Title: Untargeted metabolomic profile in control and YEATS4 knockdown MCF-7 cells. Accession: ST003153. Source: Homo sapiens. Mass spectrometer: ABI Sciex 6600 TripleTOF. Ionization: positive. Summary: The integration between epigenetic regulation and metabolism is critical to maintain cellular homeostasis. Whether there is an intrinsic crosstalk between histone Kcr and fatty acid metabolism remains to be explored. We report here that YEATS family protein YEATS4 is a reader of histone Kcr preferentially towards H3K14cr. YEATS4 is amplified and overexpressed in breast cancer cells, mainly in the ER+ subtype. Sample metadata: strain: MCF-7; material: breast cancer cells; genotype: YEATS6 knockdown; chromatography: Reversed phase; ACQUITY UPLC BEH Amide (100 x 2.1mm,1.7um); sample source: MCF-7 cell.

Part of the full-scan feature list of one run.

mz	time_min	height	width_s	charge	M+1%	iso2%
802.571	2.10	1.0e4	3	1	48	-
814.664	2.10	5.9e3	4	1	42	-
750.595	2.10	5.3e3	16	-	-	-
798.632	2.10	4.9e3	3	1	44	-
676.484	2.10	3.0e3	3	-	-	-
334.309	2.10	2.1e3	7	-	-	-
342.311	2.10	1.5e3	8	-	-	-
139.102	2.10	1.4e3	6	-	-	-
800.646	2.11	4.3e3	4	-	-	-
824.588	2.11	2.2e3	3	1	49	-
318.313	2.12	1.4e4	6	1	22	-
625.543	2.12	3.1e3	4	1	54	-
623.529	2.13	2.2e3	3	1	41	-
398.779	2.13	1.7e3	3	-	-	-
796.563	2.15	6.2e3	3	1	64	-
756.267	2.15	3.7e3	4	-	-	-
282.130	2.15	3.3e3	8	1	17	-
284.306	2.15	2.7e3	5	1	19	-
758.258	2.15	2.0e3	5	-	-	-
652.439	2.15	2.0e3	7	1	36	-
160.081	2.15	2.0e3	6	-	-	-
765.065	2.15	1.5e3	3	-	-	-
736.523	2.16	1.0e4	3	-	-	-
177.108	2.16	1.8e3	5	-	-	-
597.512	2.16	1.6e3	4	1	55	-
770.542	2.17	7.4e3	6	-	-	-
320.307	2.17	4.0e3	3	-	-	-
730.326	2.17	3.5e3	4	-	-	-
751.055	2.17	3.1e3	4	-	-	-
385.768	2.17	2.6e3	4	-	-	-
1116.344	2.17	1.6e3	3	-	-	-
1118.847	2.17	1.6e3	3	2	69	-
200.244	2.17	1.4e3	6	-	-	-
742.568	2.18	1.1e4	3	1	48	-
650.465	2.18	2.9e3	8	1	66	-
391.299	2.18	1.7e3	42	-	-	-
371.755	2.19	3.2e3	3	-	-	-
738.047	2.19	2.6e3	3	-	-	-
300.302	2.19	2.5e3	3	-	-	-
316.297	2.19	1.6e3	23	-	-	-
